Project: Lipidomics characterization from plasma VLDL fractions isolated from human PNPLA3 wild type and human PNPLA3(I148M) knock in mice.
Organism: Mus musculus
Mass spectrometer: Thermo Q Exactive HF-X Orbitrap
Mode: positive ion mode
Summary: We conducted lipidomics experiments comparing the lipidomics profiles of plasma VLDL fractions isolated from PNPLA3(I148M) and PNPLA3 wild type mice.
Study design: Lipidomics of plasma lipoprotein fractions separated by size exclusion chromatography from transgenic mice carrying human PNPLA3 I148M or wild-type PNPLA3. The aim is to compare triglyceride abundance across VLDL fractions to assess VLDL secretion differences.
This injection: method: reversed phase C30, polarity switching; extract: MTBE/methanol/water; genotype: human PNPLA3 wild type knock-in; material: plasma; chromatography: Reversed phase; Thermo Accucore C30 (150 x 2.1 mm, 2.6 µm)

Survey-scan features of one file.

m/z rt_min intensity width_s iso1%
226.9515 21.43 2.5e5 19 -
237.1333 21.43 2.3e5 16 -
1021.8549 21.43 1.9e5 4 -
369.2978 21.43 1.9e5 18 -
533.5408 21.43 1.8e5 14 -
323.1825 21.43 1.5e5 11 -
955.7736 21.45 3.3e5 6 56
268.1398 21.45 1.7e5 9 -
841.7264 21.46 2.7e5 6 -
329.1936 21.46 2.2e5 15 -
799.6512 21.46 2.0e5 5 -
373.1833 21.46 1.3e5 5 -
266.1727 21.48 3.0e5 17 -
978.8458 21.48 2.7e5 15 76
219.1450 21.48 2.4e5 17 -
255.0854 21.48 2.3e5 19 -
308.2432 21.48 1.9e5 19 -
725.6887 21.48 1.9e5 11 -
249.1560 21.48 1.8e5 12 -
743.6781 21.48 1.8e5 13 -
1003.8481 21.48 1.7e5 5 -
668.6180 21.48 1.7e5 5 -
425.2872 21.48 1.6e5 15 -
293.1969 21.48 1.4e5 10 -
406.3291 21.49 3.7e5 19 -
392.3133 21.49 3.5e5 19 -
685.4362 21.49 3.4e5 15 53
381.1495 21.49 2.3e5 17 -
311.1448 21.49 1.7e5 7 -
254.1610 21.49 1.3e5 8 -
413.2661 21.51 4.3e5 18 -
275.1233 21.51 3.9e5 19 -
929.7578 21.51 2.5e5 4 71
960.8443 21.51 2.5e5 7 -
437.1934 21.51 2.2e5 15 -
385.2926 21.51 2.1e5 13 -
287.1466 21.51 2.0e5 16 -
814.7157 21.51 1.8e5 16 -
518.2599 21.51 1.7e5 11 -
787.6877 21.51 1.6e5 10 -
469.3935 21.51 1.6e5 4 -
343.2458 21.51 1.6e5 11 -
354.2851 21.51 1.4e5 8 -
311.1827 21.51 1.4e5 5 -
989.8628 21.52 3.0e5 18 -
744.6739 21.52 2.1e5 11 -
761.6722 21.52 2.1e5 14 -
483.2722 21.52 1.9e5 13 -
365.1923 21.52 1.6e5 15 -
204.1240 21.52 1.4e5 11 -
986.8904 21.54 2.8e5 19 -
444.3240 21.54 1.6e5 9 -
457.2775 21.54 1.6e5 14 -
294.9389 21.55 1.8e5 11 -
311.2556 21.55 1.7e5 18 -
232.1545 21.55 1.5e5 16 -
248.1120 21.55 1.4e5 4 -
320.2559 21.57 1.8e5 13 -
212.1759 21.57 1.7e5 10 -
739.7049 21.57 1.7e5 9 -
313.9963 21.57 1.4e5 3 -
299.1097 21.58 3.9e5 84 -
341.1570 21.58 2.1e5 7 -
452.3580 21.58 2.0e5 14 -
276.1192 21.58 2.0e5 16 -
1023.8307 21.60 2.2e5 4 -
225.9502 21.61 3.9e5 7 -
958.8452 21.61 3.7e5 9 -
1007.8640 21.61 3.5e5 83 -
213.0868 21.61 3.4e5 19 -
202.1438 21.61 2.9e5 251 -
748.5246 21.61 2.7e5 87 -
202.1381 21.61 2.6e5 5 -
277.2020 21.61 2.5e5 14 -
339.1775 21.61 2.1e5 21 -
243.1565 21.61 2.0e5 83 -
675.6590 21.61 1.9e5 12 -
512.4161 21.63 4.3e5 229 -
923.7459 21.63 3.8e5 4 -
717.7244 21.63 3.3e5 11 -
225.9565 21.63 3.2e5 6 -
301.1623 21.63 2.6e5 65 -
327.1777 21.63 2.3e5 39 -
323.1451 21.63 1.9e5 8 -
344.2279 21.64 4.1e5 25 -
995.8009 21.64 4.0e5 6 -
645.6660 21.64 3.0e5 62 -
388.2542 21.64 2.5e5 60 -
207.1492 21.64 2.5e5 12 -
421.3647 21.64 1.8e5 8 -
453.3978 21.65 3.4e5 12 -
340.3322 21.65 3.0e5 27 -
289.1621 21.65 2.4e5 73 -
209.1649 21.65 2.3e5 19 -
771.6705 21.65 2.3e5 8 -
246.1203 21.65 2.2e5 242 -
288.2533 21.65 2.1e5 85 -
563.5341 21.65 2.1e5 78 -
393.3326 21.67 4.0e5 242 -
430.3641 21.67 3.0e5 31 -
212.9429 21.67 2.8e5 5 -
281.1596 21.67 2.2e5 32 -
266.2226 21.67 1.6e5 8 -
212.6918 21.68 3.9e5 5 -
658.5107 21.68 2.5e5 43 -
343.2241 21.68 2.4e5 83 -
527.4354 21.70 3.2e5 46 -
373.1831 21.70 2.4e5 11 -
212.1395 21.70 2.3e5 15 -
432.2383 21.70 2.3e5 65 -
345.1885 21.70 2.3e5 65 -
214.1803 21.70 2.2e5 11 -
255.2179 21.70 1.9e5 6 -
313.9962 21.70 1.8e5 16 -
267.1568 21.70 1.7e5 19 -
551.5039 21.71 2.9e5 8 -
556.4425 21.71 2.5e5 220 -
341.1932 21.71 2.3e5 13 -
272.1856 21.71 1.8e5 21 -
295.2127 21.71 1.8e5 21 -
268.1399 21.71 1.7e5 51 -
245.1360 21.71 1.6e5 22 -
392.3135 21.73 3.9e5 64 -
233.0788 21.73 3.1e5 87 -
309.1305 21.73 2.3e5 65 -
248.1241 21.73 2.3e5 240 -
231.1200 21.73 2.2e5 59 -
765.7197 21.73 1.8e5 5 -
244.1405 21.73 1.7e5 32 -
257.1360 21.73 1.5e5 12 -
752.5213 21.74 2.9e5 65 -
896.8119 21.74 2.5e5 4 -
204.1595 21.74 1.8e5 32 -
549.5370 21.74 1.7e5 14 -
390.2979 21.76 2.5e5 85 -
235.1301 21.76 2.3e5 17 -
365.1923 21.76 1.9e5 41 -
830.8025 21.76 1.7e5 7 -
769.6922 21.76 1.7e5 7 -
1023.8293 21.76 1.6e5 4 -
475.3936 21.76 1.6e5 12 -
245.1608 21.76 1.4e5 6 -
249.1562 21.77 2.5e5 58 -
266.1475 21.77 2.0e5 64 -
719.6504 21.77 2.0e5 9 -
261.1962 21.77 1.8e5 13 -
872.7714 21.77 1.4e5 8 -
331.2092 21.78 1.9e5 57 -
798.7203 21.78 1.5e5 9 -
739.7039 21.80 1.9e5 35 -
381.3405 21.80 1.5e5 7 -
444.3238 21.81 2.0e5 62 -
637.6247 21.83 2.3e5 212 -
311.2558 21.83 1.8e5 58 -
801.4947 21.83 1.5e5 9 -
989.8626 21.84 2.7e5 61 -
204.1239 21.84 1.6e5 10 -
309.2033 21.84 1.6e5 21 -
263.1116 21.84 1.5e5 16 -
279.1580 21.84 1.4e5 9 -
218.1081 21.84 1.2e5 6 -
895.7724 21.86 4.3e5 5 66
293.1969 21.86 1.5e5 8 -
689.6430 21.86 1.4e5 7 -
981.8637 21.86 1.2e5 8 -
685.4362 21.87 4.1e5 51 -
341.2662 21.87 3.6e5 85 -
914.8179 21.87 2.0e5 3 -
740.5782 21.87 2.0e5 25 -
372.2803 21.87 1.8e5 17 -
457.2774 21.87 1.8e5 35 -
942.8491 21.87 1.7e5 15 -
524.3674 21.87 1.4e5 6 -
241.0696 21.87 1.3e5 4 -
978.8495 21.89 2.8e5 7 83
214.2165 21.89 2.3e5 59 -
440.3141 21.89 1.6e5 8 -
294.9390 21.89 1.5e5 15 -
311.1828 21.89 1.5e5 11 -
343.2456 21.90 1.5e5 7 -
325.2598 21.90 1.4e5 10 -
577.5684 21.90 1.3e5 9 -
339.1776 21.92 1.7e5 9 -
214.1802 21.92 1.6e5 25 -
240.1080 21.92 1.5e5 14 -
993.0670 21.92 1.3e5 10 -
680.5790 21.93 3.4e5 59 -
675.6587 21.93 2.3e5 20 -
281.2335 21.93 1.5e5 8 -
209.1650 21.93 1.3e5 7 -
496.3849 21.93 1.3e5 10 -
860.8075 21.95 3.3e5 6 71
918.8431 21.95 3.3e5 13 -
287.1466 21.95 2.0e5 63 -
258.1562 21.95 1.7e5 7 -
453.3254 21.95 1.7e5 26 -
221.1013 21.95 1.5e5 19 -
373.1833 21.96 2.1e5 52 -
341.1570 21.96 1.8e5 60 -
364.3056 21.96 1.2e5 9 -
